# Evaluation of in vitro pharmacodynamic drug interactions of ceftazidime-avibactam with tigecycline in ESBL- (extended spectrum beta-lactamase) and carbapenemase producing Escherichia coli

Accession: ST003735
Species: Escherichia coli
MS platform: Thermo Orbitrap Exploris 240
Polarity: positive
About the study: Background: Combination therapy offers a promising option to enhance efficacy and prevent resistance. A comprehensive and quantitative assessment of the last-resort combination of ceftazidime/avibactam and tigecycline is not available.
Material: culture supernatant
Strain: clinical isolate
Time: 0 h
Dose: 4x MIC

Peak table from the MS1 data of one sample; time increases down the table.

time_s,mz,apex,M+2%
883,86.0963,5.1e6,-
883,150.0582,3.1e6,-
884,503.3184,8.6e5,-
884,402.2094,6.4e5,-
884,252.1630,6.0e5,-
884,828.4015,1.0e6,-
884,427.0951,8.1e5,-
885,275.1713,3.4e6,-
885,303.1773,2.7e6,-
885,510.2160,7.3e5,-
885,287.0637,6.4e5,-
886,316.6898,2.5e6,-
886,388.2917,1.1e6,-
886,242.0658,7.8e5,-
887,84.0804,8.8e5,-
887,480.5734,8.2e5,-
888,248.1604,3.9e6,-
888,719.8544,1.9e6,-
888,287.1481,6.5e5,-
889,573.2885,6.2e5,37
890,262.1397,5.5e6,-
890,480.2391,1.2e6,-
890,433.2038,9.5e5,-
891,290.1457,7.0e6,-
891,416.2978,1.7e6,-
891,208.6526,1.6e6,-
892,150.0582,3.3e6,-
892,374.2761,1.4e6,-
893,217.1182,1.2e6,-
893,84.0807,1.1e6,-
893,235.1422,6.7e5,-
894,72.0807,3.3e6,-
894,405.1979,6.8e5,-
894,431.2359,6.2e5,-
895,90.0548,3.8e6,-
895,377.1665,7.5e5,-
895,445.3131,6.2e5,-
896,513.2721,7.5e5,-
896,86.0963,5.4e6,-
897,261.1557,1.1e6,-
897,289.1618,9.3e5,-
897,390.2094,6.5e5,-
899,361.1829,2.4e6,-
899,436.7327,8.5e5,-
900,72.0807,3.1e6,-
900,199.1315,7.2e5,-
901,106.0498,1.2e6,-
903,333.1767,6.3e5,-
905,304.1613,6.4e6,-
905,434.1767,1.9e6,-
905,187.1076,1.5e6,-
905,315.7001,7.8e5,-
905,281.1513,7.6e5,-
906,84.0806,9.4e5,-
907,174.1348,3.6e6,-
908,74.0599,1.0e6,-
908,363.1873,7.8e5,-
909,325.1603,1.2e6,-
909,391.1822,9.0e5,-
910,555.2883,7.9e5,-
912,194.6495,1.5e6,-
912,290.1457,7.0e5,-
913,86.0963,5.1e6,-
913,732.8538,7.1e5,-
914,166.0861,6.1e6,-
914,150.0582,3.3e6,-
914,72.0807,3.2e6,-
914,104.0705,1.9e6,-
914,84.0806,8.8e5,-
916,473.3444,1.5e6,-
916,732.3521,9.4e5,-
916,488.5709,8.1e5,-
917,146.1287,2.5e6,-
919,86.0963,4.8e6,-
921,262.1509,1.1e6,-
921,489.3392,6.8e5,-
921,118.0861,4.3e6,-
921,517.3341,2.4e6,5
921,494.2461,1.1e6,-
921,442.1931,6.6e5,-
921,259.1708,6.5e5,-
922,499.7541,7.9e5,-
923,383.2400,1.9e6,-
924,70.0649,3.5e6,-
924,150.0582,3.0e6,-
924,433.2292,1.3e6,-
924,436.7146,9.8e5,-
926,86.0963,4.9e6,-
926,234.1447,4.1e6,-
926,703.0182,1.0e6,-
926,555.2638,8.8e5,-
929,555.5981,6.7e5,-
930,462.2563,2.1e6,-
930,558.2751,6.0e5,-
931,106.0497,1.2e6,-
932,215.6478,1.5e6,-
932,416.2978,1.1e6,-
933,273.0481,1.9e6,-
933,74.0599,9.7e5,-
933,150.0582,3.1e6,-
933,104.0705,1.9e6,-
933,381.2243,9.2e5,-
933,208.6525,7.2e5,-
935,72.0807,3.2e6,-
935,194.6494,1.1e6,-
936,547.2907,9.7e5,-
936,84.0806,7.2e5,-
938,86.0963,4.8e6,-
938,70.0650,3.6e6,-
938,293.1356,7.5e5,-
939,186.1362,2.9e6,-
939,704.8490,5.9e5,-
940,618.8070,9.1e5,-
941,582.2989,4.6e6,-
941,74.0599,1.1e6,-
942,104.0705,2.0e6,-
943,166.0861,6.2e6,-
943,72.0806,3.3e6,-
943,150.0582,3.3e6,-
943,84.0806,7.2e5,-
944,147.1126,4.3e6,-
944,186.6378,1.2e6,-
946,402.2821,2.3e6,-
946,201.6447,1.3e6,-
946,458.7276,6.2e5,-
952,72.0806,2.8e6,-
954,526.2979,5.0e6,5
954,263.6527,1.1e6,-
955,442.1929,1.0e6,-
956,72.0806,3.8e6,-
956,84.0806,7.4e5,-
957,104.0705,1.9e6,-
958,86.0963,5.3e6,-
958,375.2731,1.5e6,-
958,246.1810,1.5e6,-
958,264.0712,6.1e5,-
958,179.1283,5.2e6,-
958,150.0581,3.3e6,-
958,381.2242,2.6e6,-
958,106.0497,1.2e6,-
959,461.3077,6.6e5,-
967,216.0501,1.9e6,-
968,402.2821,4.1e6,-
968,201.6447,3.4e6,-
968,146.0446,2.3e6,-
968,192.0865,6.6e5,-
969,86.0963,5.7e6,-
969,118.0861,5.3e6,-
969,90.0548,4.0e6,-
969,70.0650,4.0e6,-
969,72.0807,3.3e6,-
969,150.0582,3.3e6,-
969,104.0705,1.9e6,-
969,76.0392,6.8e5,-
970,284.1715,1.2e6,-
970,74.0599,1.1e6,-
973,674.8387,9.9e5,-
974,461.3080,8.9e5,-
976,369.1260,1.3e6,11
978,309.1718,9.0e5,-
979,86.0963,4.9e6,-
979,388.2917,1.0e6,-
980,433.2291,1.3e6,-
981,100.0756,1.0e6,-
981,229.1478,6.5e5,-
982,86.0963,5.3e6,-
982,118.0861,5.0e6,-
982,147.1127,3.1e6,-
982,150.0582,3.0e6,-
982,74.0599,1.0e6,-
983,312.1776,4.4e6,1
983,156.5924,1.2e6,-
985,173.1339,6.3e5,-
989,447.2348,3.3e6,3
989,72.0807,2.6e6,-
992,86.0963,5.2e6,-
992,70.0650,3.8e6,-
992,150.0581,2.9e6,-
992,438.2708,8.8e5,-
993,374.2760,4.7e6,2
994,285.1688,9.6e5,-
995,266.1610,1.3e6,-
995,207.1107,7.2e5,-
996,413.2142,1.8e6,-
999,86.0963,4.9e6,-
999,110.0086,4.0e6,-
1001,128.0191,1.6e6,13
1001,94.0449,6.5e5,-
1002,241.9995,1.8e6,25
1002,337.9691,6.3e5,34
1003,265.0154,2.3e6,27
1003,223.9889,1.6e6,-
1003,123.0401,1.4e6,15
1003,169.0456,1.2e6,-
1003,112.0061,6.4e5,-
1005,70.0650,3.8e6,-
1006,86.0963,5.4e6,-
1006,150.0582,3.1e6,-
1006,73.5317,8.8e5,-
1006,84.0806,6.4e5,-
1010,86.0963,5.3e6,-
1010,70.0650,3.6e6,-
1010,150.0581,3.0e6,-
1016,413.2253,1.7e6,-
1017,683.8235,1.0e6,-
1018,74.0599,1.1e6,-
1019,86.0963,5.5e6,-
1019,285.1687,2.0e6,4
1019,322.1272,6.1e5,-
1020,156.0766,3.6e6,-
1020,72.0806,3.4e6,-
1020,266.1610,1.4e6,-
1020,567.3354,7.8e5,-
1020,684.3250,6.7e5,-
1021,166.0860,6.1e6,-
1021,70.0650,4.1e6,-
1021,150.0581,3.5e6,-
1021,120.0806,1.4e6,-
1021,306.1533,1.3e6,-
1022,118.0861,5.1e6,-
1022,90.0548,4.0e6,-
1022,147.1126,2.9e6,-
1022,104.0705,2.0e6,-
1022,132.0654,1.7e6,-
1022,84.0806,8.6e5,-
1026,86.0963,5.1e6,-
1028,491.7872,1.2e6,-
1033,86.0963,5.2e6,-
1034,118.0861,4.7e6,-
1034,90.0548,3.7e6,-
1034,132.0653,1.4e6,-
1034,106.0497,9.9e5,-
1037,70.0650,3.6e6,-
1037,117.0741,1.3e6,-
1038,72.0806,3.3e6,-
1038,84.0806,6.4e5,-
1040,100.0755,1.0e6,-
1042,404.2500,1.7e6,-
1043,150.0581,3.1e6,-
1043,100.0755,1.0e6,-
1044,166.0860,5.4e6,-
1044,147.1126,2.4e6,-
1044,130.0861,1.3e6,-
1044,106.0497,9.2e5,-
1044,84.0806,6.3e5,-
1046,376.2552,1.2e6,-
1048,438.2707,3.2e6,-
1048,120.0653,2.4e6,-
1050,219.6390,1.1e6,-
1053,72.0806,3.0e6,-
1053,132.0653,1.4e6,-
1055,70.0650,3.7e6,-
1055,147.1126,2.2e6,-
1055,106.0497,1.0e6,-
1056,100.0756,9.8e5,-
1057,150.0581,3.1e6,-
1059,90.0548,3.9e6,-
1060,86.0963,5.2e6,-
1060,72.0806,3.0e6,-
1061,303.2136,6.6e5,-
1062,120.0653,3.0e6,-
1063,106.0497,1.1e6,-
1065,118.0861,4.6e6,-
1065,72.0806,3.0e6,-
1065,131.1177,6.4e5,-
1067,130.0861,1.1e6,-
1068,120.0654,2.9e6,-
1068,132.0653,1.4e6,-
1069,90.0548,3.8e6,-
1069,150.0581,3.3e6,-
1069,106.0497,1.1e6,-
1071,86.0963,5.0e6,-
1071,118.0861,4.5e6,-
1073,86.0963,5.0e6,-
1073,120.0654,3.0e6,-
1074,90.0548,4.0e6,-
1077,150.0582,3.2e6,-
1081,106.0498,1.1e6,-
1082,118.0861,4.5e6,-
1082,90.0548,4.2e6,-
1083,86.0963,4.8e6,-
1083,116.0719,6.0e5,-
1087,76.0392,6.3e5,-
1088,133.0316,6.7e5,-
1089,72.0806,2.6e6,-
1090,74.0599,9.5e5,-
1090,118.0861,4.1e6,-
1091,166.0861,5.8e6,-
1091,120.0654,3.2e6,-
1092,90.0548,4.3e6,-
1093,76.0392,7.6e5,-
1095,86.0963,4.1e6,-
1096,106.0497,1.2e6,-
1097,118.0861,4.2e6,-
1097,72.0806,2.7e6,-
1097,147.1127,1.3e6,-
1098,150.0581,3.3e6,-
1098,102.0548,9.0e5,-
1099,132.0654,1.5e6,-
1101,76.0392,8.3e5,-
1102,120.0654,2.9e6,-
1102,90.0548,3.8e6,-
1103,166.0861,5.6e6,-
1103,72.0806,2.4e6,-
1104,120.0654,3.0e6,-
1104,132.0653,1.6e6,-
1106,150.0581,3.2e6,-
1108,86.0963,4.1e6,-
1109,120.0654,3.1e6,-
1109,104.0706,1.4e6,-
1110,150.0581,3.3e6,-
1112,90.0548,3.9e6,-
1112,72.0806,2.6e6,-
1113,86.0963,4.3e6,-
1114,120.0654,3.1e6,-
1114,132.0654,1.6e6,-
1116,90.0548,3.8e6,-
1117,120.0806,1.3e6,-
1118,118.0861,4.0e6,-
1118,72.0806,2.5e6,-
1118,106.0497,1.2e6,-
1123,74.0599,9.6e5,-
1123,76.0392,9.3e5,-
1124,90.0548,3.9e6,-
1125,120.0653,3.2e6,-
1125,106.0497,1.3e6,-
1125,86.0963,4.1e6,-
1125,118.0861,4.0e6,-
1125,150.0581,3.2e6,-
1125,72.0806,2.5e6,-
1127,90.0548,3.9e6,-
1127,132.0653,1.9e6,-
1128,166.0861,5.9e6,-
1129,74.0600,8.3e5,-
1130,72.0806,2.5e6,-
1131,116.0718,6.0e5,-
1134,166.0860,5.7e6,-
1134,132.0653,1.8e6,-
1134,76.0392,8.4e5,-
1138,86.0963,4.0e6,-
1139,118.0861,3.6e6,-
1140,132.0653,2.1e6,-
1140,100.0756,7.8e5,-
1140,60.0443,7.2e5,-
1141,86.0963,3.8e6,-
1141,106.0497,1.2e6,-
1141,76.0391,8.3e5,-
1142,166.0860,5.5e6,-
1142,70.0650,3.3e6,-
1143,147.1126,1.0e6,-
1146,90.0548,3.7e6,-
1146,118.0861,3.4e6,-
1146,76.0392,8.0e5,-
1148,166.0861,5.6e6,-
1148,86.0963,3.8e6,-
1148,150.0581,3.1e6,-
1149,118.0861,3.7e6,-
1149,76.0392,9.2e5,-
1149,100.0756,7.9e5,-
1150,102.0548,7.8e5,-
1153,86.0963,3.9e6,-
1153,118.0861,3.7e6,-
1154,90.0548,3.8e6,-
1154,72.0806,2.4e6,-
1154,106.0497,1.2e6,-
1158,118.0861,3.8e6,-
1159,70.0650,3.7e6,-
1160,90.0548,3.8e6,-
1160,72.0806,2.3e6,-
1160,117.0738,1.4e6,-
1160,120.0653,3.2e6,-
1160,132.0653,2.3e6,-
1161,86.0963,4.0e6,-
1164,118.0861,3.8e6,-
1164,90.0548,3.7e6,-
1167,166.0861,5.6e6,-
1167,106.0497,1.1e6,-
1167,74.0599,8.8e5,-
1168,120.0654,3.1e6,-
1168,132.0653,2.2e6,-
1168,117.0738,1.5e6,-
1169,86.0963,3.8e6,-
1170,90.0548,3.6e6,-
1170,104.0705,1.4e6,-
1172,132.0654,2.3e6,-
1172,130.0497,8.8e5,-
1172,76.0392,8.5e5,-
1175,72.0806,2.3e6,-
1175,106.0497,1.1e6,-
1176,130.0497,9.0e5,-
1178,86.0963,3.9e6,-
1178,90.0548,3.7e6,-
1178,118.0861,3.6e6,-
1178,150.0581,3.2e6,-
1178,132.0653,2.5e6,-
1179,60.0443,1.0e6,-
1181,130.0497,8.9e5,-
1182,166.0861,5.7e6,-
1184,120.0654,3.0e6,-
1184,74.0599,9.2e5,-
1184,76.0392,8.9e5,-
1184,90.0548,3.7e6,-
1185,118.0861,3.7e6,-
1185,106.0497,1.2e6,-
1188,86.0963,3.7e6,-
1188,72.0807,2.3e6,-
1188,130.0497,9.6e5,-
1191,72.0806,2.3e6,-
1193,76.0391,8.5e5,-
1195,60.0443,9.6e5,-
1197,86.0963,3.8e6,-
